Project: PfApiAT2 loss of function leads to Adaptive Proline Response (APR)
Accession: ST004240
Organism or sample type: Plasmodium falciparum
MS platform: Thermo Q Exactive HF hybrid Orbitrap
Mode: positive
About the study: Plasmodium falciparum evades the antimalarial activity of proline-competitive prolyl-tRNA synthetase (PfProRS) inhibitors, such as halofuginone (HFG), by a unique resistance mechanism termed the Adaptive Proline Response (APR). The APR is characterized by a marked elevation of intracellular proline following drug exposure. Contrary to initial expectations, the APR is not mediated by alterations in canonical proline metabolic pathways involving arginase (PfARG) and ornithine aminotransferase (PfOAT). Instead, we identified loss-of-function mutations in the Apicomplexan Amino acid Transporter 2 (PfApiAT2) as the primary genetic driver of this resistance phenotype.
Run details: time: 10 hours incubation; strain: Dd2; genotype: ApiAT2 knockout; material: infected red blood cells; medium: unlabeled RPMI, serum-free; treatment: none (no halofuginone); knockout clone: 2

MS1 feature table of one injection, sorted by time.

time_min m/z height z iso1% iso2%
8.70 186.213 4.7e5 - - -
8.71 123.081 8.0e5 - - -
8.71 440.640 4.8e5 - - -
8.73 210.196 8.8e5 1 16 -
8.73 146.980 8.3e5 - - -
8.73 223.989 1.8e6 1 21 24
8.73 82.537 1.5e6 - - -
8.73 82.014 1.0e6 - - -
8.73 203.007 9.3e5 - - -
8.73 147.076 4.7e5 - - -
8.73 202.144 4.6e5 1 14 -
8.73 200.973 3.2e5 1 18 32
8.73 161.980 2.6e5 - - -
8.73 207.985 2.6e5 - - -
8.74 146.030 1.7e6 1 13 16
8.74 179.990 5.9e5 - - -
8.74 100.024 5.1e5 - - -
8.74 83.536 2.5e5 - - -
8.75 192.062 2.1e6 - - -
8.75 123.041 7.6e5 1 13 14
8.75 194.059 2.8e5 - - -
8.75 355.979 2.7e5 - - -
8.75 91.542 2.5e5 - - -
8.75 286.958 2.4e5 - - -
8.75 111.010 2.0e6 1 8 -
8.75 291.976 4.7e5 1 33 57
8.75 218.983 4.1e5 1 26 25
8.75 239.016 3.3e5 - - -
8.75 268.960 7.9e5 - - -
8.75 186.214 5.1e5 - - -
8.75 95.044 3.1e5 - - -
8.75 269.961 2.6e5 - - -
8.76 126.128 2.7e5 - - -
8.76 412.710 2.6e5 - - -
8.77 129.066 6.4e5 - - -
8.78 172.133 1.9e6 1 10 -
8.78 121.966 3.1e5 - - -
8.79 144.982 1.6e6 - - -
8.79 288.289 3.9e5 - - -
8.79 187.218 3.0e5 - - -
8.79 104.107 2.2e6 - - -
8.81 196.181 5.6e5 - - -
8.81 181.988 3.7e5 - - -
8.81 129.023 3.2e5 - - -
8.82 144.982 1.5e6 - - -
8.82 256.639 1.0e6 2 29 -
8.82 145.049 9.0e5 - - -
8.82 123.081 6.6e5 - - -
8.82 186.214 5.7e5 - - -
8.82 85.029 5.0e5 - - -
8.82 199.188 3.6e5 - - -
8.82 226.105 6.6e5 - - -
8.82 205.120 5.5e5 - - -
8.83 187.219 2.7e5 1 21 -
8.83 104.107 2.1e6 - - -
8.84 140.961 3.8e5 - - -
8.85 125.986 7.5e5 - - -
8.85 404.213 2.5e5 - - -
8.85 124.087 1.9e6 - - -
8.85 118.086 1.7e6 - - -
8.89 353.219 7.4e5 - - -
8.89 186.213 5.8e5 - - -
8.89 186.233 2.7e5 - - -
8.89 146.165 1.7e6 - - -
8.90 252.095 2.8e5 - - -
8.91 368.228 2.8e5 - - -
8.91 187.218 2.5e5 - - -
8.95 244.129 5.1e5 1 18 -
8.95 185.115 3.1e5 - - -
8.95 124.087 1.8e6 - - -
8.95 144.982 1.6e6 - - -
8.95 104.107 1.5e6 - - -
8.95 185.023 7.2e5 1 6 -
8.95 186.213 6.7e5 - - -
8.95 152.947 6.6e5 1 11 20
8.95 177.957 4.8e5 - - -
8.95 214.917 4.6e5 - - -
8.95 255.944 4.4e5 - - -
8.95 193.973 4.3e5 - - -
8.95 102.034 3.8e5 - - -
8.95 273.954 3.5e5 - - -
8.95 218.984 3.5e5 - - -
8.95 111.039 3.1e5 - - -
8.95 396.261 2.6e5 1 25 -
8.95 220.934 2.6e5 - - -
8.95 195.968 3.4e5 - - -
8.95 90.526 2.6e5 - - -
8.96 232.928 4.7e5 - - -
8.98 79.018 2.5e5 - - -
8.99 248.149 1.6e6 1 10 -
8.99 208.039 7.2e5 - - -
8.99 162.104 4.5e5 - - -
8.99 122.547 3.9e5 - - -
8.99 102.034 3.1e5 - - -
8.99 129.979 2.7e5 - - -
9.00 213.123 7.5e5 1 15 -
9.02 187.218 2.7e5 - - -
9.02 118.065 8.1e5 - - -
9.02 184.094 4.9e5 - - -
9.02 163.109 3.7e5 - - -
9.03 131.118 1.5e6 - - -
9.04 186.213 5.2e5 - - -
9.04 189.135 4.9e5 - - -
9.04 123.081 3.8e5 - - -
9.06 186.213 4.7e5 - - -
9.06 187.218 2.5e5 1 23 -
9.07 118.082 3.6e5 - - -
9.08 215.089 2.9e5 - - -
9.09 187.218 2.4e5 - - -
9.12 139.097 2.7e5 - - -
9.12 84.960 2.1e6 - - -
9.13 309.137 3.3e5 1 20 -
9.14 186.213 5.4e5 - - -
9.14 257.147 5.2e5 1 17 -
9.14 72.081 2.6e5 - - -
9.14 156.042 1.9e6 - - -
9.16 206.140 3.0e5 - - -
9.16 265.177 1.2e6 1 14 -
9.16 186.230 5.6e5 - - -
9.16 187.218 2.6e5 - - -
9.16 186.233 2.4e5 - - -
9.16 124.087 1.4e6 - - -
9.16 118.083 9.1e5 1 8 -
9.16 99.531 3.3e5 - - -
9.16 90.526 2.7e5 - - -
9.17 72.081 2.7e5 - - -
9.17 143.997 1.2e6 - - -
9.17 104.107 8.5e5 - - -
9.20 84.960 1.5e6 - - -
9.20 144.982 1.5e6 - - -
9.24 142.026 7.0e5 - - -
9.24 144.982 1.4e6 - - -
9.24 124.087 1.3e6 - - -
9.24 143.997 1.3e6 - - -
9.24 187.218 2.6e5 - - -
9.25 186.213 5.4e5 - - -
9.27 143.997 1.1e6 - - -
9.27 375.223 7.5e5 1 18 -
9.27 142.026 6.8e5 - - -
9.27 186.214 5.0e5 - - -
9.28 127.123 2.5e5 - - -
9.29 214.079 3.7e5 - - -
9.30 167.013 2.1e6 - - -
9.30 162.112 1.5e6 - - -
9.31 157.170 9.6e5 1 11 -
9.31 151.035 2.4e5 - - -
9.32 143.997 9.4e5 - - -
9.32 335.063 2.9e5 - - -
9.32 292.197 7.6e5 1 11 -
9.33 176.116 1.3e6 - - -
9.33 197.101 1.1e6 - - -
9.33 131.129 3.8e5 - - -
9.33 349.230 7.1e5 1 20 -
9.33 158.092 5.3e5 - - -
9.33 215.089 2.7e5 - - -
9.35 276.101 4.1e5 - - -
9.36 130.097 4.8e5 - - -
9.37 243.182 2.9e5 - - -
9.38 324.058 2.7e5 - - -
9.39 214.080 3.6e5 - - -
9.40 200.128 5.0e5 - - -
9.40 110.071 7.4e5 - - -
9.40 686.096 3.5e5 - - -
9.41 147.076 6.2e5 - - -
9.41 187.218 2.7e5 - - -
9.41 260.160 2.6e5 - - -
9.42 72.081 7.6e5 - - -
9.43 332.561 9.9e5 2 26 -
9.43 86.096 4.4e5 - - -
9.44 89.107 5.3e5 - - -
9.44 110.071 1.7e6 1 6 -
9.44 115.087 1.7e6 - - -
9.44 70.065 6.3e5 - - -
9.45 83.060 4.2e5 - - -
9.45 117.074 3.9e5 1 8 -
9.46 134.100 2.5e5 - - -
9.47 110.071 2.0e6 - - -
9.47 115.087 1.8e6 1 7 -
9.47 124.087 1.2e6 - - -
9.47 118.065 7.9e5 - - -
9.47 70.065 6.6e5 - - -
9.47 186.213 6.6e5 - - -
9.47 187.218 3.4e5 - - -
9.47 155.079 3.3e5 - - -
9.49 187.218 2.5e5 - - -
9.49 214.079 4.0e5 - - -
9.50 103.123 1.5e6 - - -
9.51 227.113 2.6e5 - - -
9.51 130.086 1.5e6 - - -
9.51 124.087 9.3e5 - - -
9.52 103.123 1.7e6 1 6 -
9.53 83.060 4.9e5 - - -
9.55 145.133 2.6e5 - - -
9.55 194.032 4.2e5 - - -
9.56 129.139 5.6e5 1 10 -
9.56 84.081 5.9e5 - - -
9.57 427.187 2.6e5 - - -
9.57 417.197 1.1e6 - - -
9.57 157.080 9.6e5 - - -
9.57 169.094 6.5e5 - - -
9.57 191.076 3.3e5 - - -
9.57 431.133 2.4e5 - - -
9.58 178.058 1.7e6 - - -
9.58 331.147 1.5e6 - - -
9.58 124.087 9.4e5 - - -
9.58 186.230 4.8e5 - - -
9.58 347.121 4.3e5 1 16 -
9.58 129.102 4.2e5 - - -
9.58 255.145 3.3e5 - - -
9.60 246.181 4.8e5 1 15 -
9.61 124.087 1.1e6 - - -
9.62 186.214 4.9e5 - - -
9.64 73.084 1.0e6 - - -
9.64 235.080 2.7e5 - - -
9.64 144.982 8.9e5 - - -
9.64 143.997 6.2e5 - - -
9.64 186.213 5.7e5 - - -
9.64 384.187 4.2e5 - - -
9.65 124.087 9.9e5 - - -
9.65 187.218 2.7e5 - - -
9.67 124.087 9.4e5 - - -
9.68 118.065 7.6e5 - - -
9.69 186.214 5.3e5 - - -
9.70 298.150 3.7e5 - - -
9.71 215.088 2.4e5 - - -
9.71 144.102 1.1e6 - - -
9.71 124.087 9.4e5 - - -
9.72 141.066 3.7e5 - - -
9.72 187.218 2.8e5 - - -
9.73 319.072 2.6e5 - - -
9.75 272.106 3.1e5 1 17 -
9.76 89.107 1.6e6 - - -
9.77 234.144 2.8e5 - - -
9.78 118.065 7.1e5 - - -
9.79 186.214 5.5e5 - - -
9.80 123.056 1.9e6 - - -
9.80 163.133 1.8e6 - - -
9.80 144.982 1.1e6 - - -
9.81 125.986 1.8e6 - - -
9.81 187.218 2.8e5 - - -
9.82 186.213 6.3e5 - - -
9.82 214.079 3.9e5 - - -
9.84 89.107 8.7e5 - - -
9.85 125.986 1.7e6 - - -
9.87 161.128 3.7e5 - - -
9.87 142.026 3.1e5 - - -
9.88 124.087 9.3e5 - - -
9.88 408.632 3.5e5 - - -
9.89 84.960 6.7e5 - - -
9.90 408.130 6.2e5 - - -
9.90 187.218 2.9e5 - - -
9.90 266.109 6.1e5 - - -
9.91 125.986 1.9e6 - - -
9.92 144.982 9.7e5 - - -
9.92 197.173 2.7e5 - - -
9.93 219.134 7.5e5 1 18 -
9.93 186.213 6.0e5 - - -
9.94 72.081 2.0e6 - - -
9.94 118.065 7.5e5 - - -
9.94 376.255 3.4e5 1 26 -
9.95 171.149 7.8e5 - - -
9.95 142.948 2.4e5 - - -
9.96 118.086 2.2e6 - - -
9.96 124.087 9.1e5 - - -
9.96 114.092 4.4e5 - - -
9.96 262.139 3.9e5 - - -
9.96 189.173 3.2e5 - - -
9.97 215.089 2.7e5 - - -
9.98 143.997 4.9e5 - - -
9.99 118.086 2.0e6 - - -
9.99 125.986 1.6e6 - - -
9.99 239.139 3.9e5 - - -
10.01 212.121 3.0e5 2 24 -
10.01 125.986 1.7e6 - - -
10.01 124.087 8.4e5 - - -
10.01 275.207 6.8e5 - - -
10.01 187.218 2.6e5 - - -
10.02 72.081 1.9e6 - - -
10.02 171.149 1.0e6 1 11 -
10.02 362.758 9.3e5 2 40 -
10.02 242.175 3.5e5 - - -
10.04 335.046 2.5e5 - - -
10.04 72.081 1.7e6 - - -
10.04 123.056 1.0e6 - - -
10.04 216.095 2.4e5 - - -
10.05 186.213 6.0e5 - - -
10.05 187.218 2.8e5 - - -
10.06 118.086 2.1e6 - - -
10.06 118.065 7.5e5 - - -
10.09 125.986 1.6e6 - - -
10.09 123.056 1.1e6 - - -
10.09 167.013 1.0e6 - - -
10.10 223.634 6.6e5 2 25 -
10.10 286.104 3.0e5 1 16 -
10.11 118.086 2.2e6 - - -
10.11 143.997 4.8e5 - - -
10.12 84.960 6.0e5 - - -
10.13 125.986 1.5e6 - - -
10.13 187.218 2.8e5 - - -
10.13 244.111 2.7e5 - - -
10.13 144.982 1.0e6 - - -
10.14 272.171 3.5e5 - - -
10.14 136.589 2.8e5 - - -
10.15 72.081 1.3e6 - - -
10.16 118.065 7.5e5 - - -
10.17 118.086 2.2e6 - - -
10.17 144.982 9.4e5 - - -
10.18 215.089 2.6e5 - - -
10.19 334.044 2.6e5 - - -
10.20 161.128 2.6e5 - - -
10.21 352.072 2.5e5 - - -
10.21 187.218 2.6e5 - - -
10.22 144.982 9.2e5 - - -
10.23 118.086 2.1e6 - - -
10.23 144.982 9.0e5 - - -
10.23 84.960 5.4e5 - - -
10.23 215.089 2.5e5 - - -
10.23 104.107 2.5e5 - - -
10.24 124.087 7.6e5 - - -
10.24 215.618 6.2e5 2 27 -
10.25 125.986 1.5e6 - - -
10.25 362.758 5.6e5 2 46 -
10.25 143.997 4.5e5 - - -
10.25 309.228 3.7e5 1 20 -
10.26 186.213 5.7e5 - - -
10.26 253.129 3.0e5 - - -
10.27 118.065 7.4e5 - - -
10.27 214.079 3.7e5 - - -
10.28 72.081 1.1e6 - - -
10.28 124.087 7.7e5 - - -
10.28 324.212 5.7e5 - - -
10.30 122.587 6.8e5 - - -
10.30 118.086 2.1e6 - - -
10.31 186.214 5.3e5 - - -
10.31 187.218 2.8e5 - - -
10.31 144.982 8.6e5 - - -
10.34 125.986 1.5e6 - - -
10.34 72.081 9.2e5 - - -
10.34 118.065 7.3e5 - - -
10.34 186.213 6.2e5 - - -
10.34 256.850 4.5e5 3 69 -
10.34 187.218 2.6e5 - - -
10.35 384.771 1.1e6 2 46 -
10.36 72.081 9.1e5 - - -
10.37 124.087 1.5e6 - - -
10.37 147.076 1.0e6 - - -
10.37 156.077 8.3e5 1 5 -
10.37 131.162 7.3e5 - - -
10.37 186.213 6.4e5 - - -
10.37 239.106 5.6e5 - - -
10.37 164.092 5.1e5 - - -
10.37 134.045 3.9e5 - - -
10.37 230.140 3.8e5 - - -
10.37 123.081 3.7e5 - - -
10.37 168.065 3.0e5 - - -
10.37 250.987 2.9e5 - - -
10.38 120.102 1.4e6 - - -
10.38 90.091 1.1e6 - - -
10.38 83.060 8.7e5 - - -
10.38 117.102 8.7e5 - - -
10.38 186.230 6.9e5 - - -
10.38 87.092 5.7e5 - - -
10.38 172.956 4.5e5 - - -
10.38 152.070 4.4e5 1 9 -
10.38 111.055 4.3e5 - - -
10.38 122.073 4.1e5 - - -
10.38 131.930 3.9e5 - - -
10.38 162.112 3.6e5 1 12 -
10.38 228.196 3.4e5 1 18 -
10.38 131.081 3.3e5 - - -
10.38 132.102 3.3e5 - - -
10.38 166.086 3.1e5 - - -
10.38 102.092 3.1e5 - - -
10.38 195.123 3.0e5 - - -
10.38 73.076 3.0e5 - - -
10.38 150.112 2.9e5 - - -
10.38 187.219 2.9e5 - - -
10.38 96.044 2.8e5 - - -
10.38 125.071 2.6e5 - - -
10.38 140.082 2.6e5 - - -
10.38 110.060 2.5e5 - - -
10.38 138.055 2.5e5 - - -
10.38 97.076 2.4e5 - - -
10.38 141.958 1.2e6 - - -
10.38 182.985 9.1e5 - - -
10.38 159.969 4.9e5 - - -
10.38 184.986 4.5e5 - - -
10.38 140.961 3.5e5 - - -
10.38 181.988 2.7e5 - - -
10.38 143.959 2.5e5 - - -
10.40 188.115 7.6e5 2 17 -
10.41 125.986 1.4e6 - - -
10.41 72.081 7.6e5 - - -
10.41 118.065 6.6e5 - - -
10.41 399.144 1.1e6 1 18 5
10.41 156.149 3.9e5 - - -
10.44 146.980 1.1e6 - - -
10.44 86.096 6.3e5 - - -
10.44 121.966 4.4e5 - - -
10.44 214.098 3.3e5 - - -
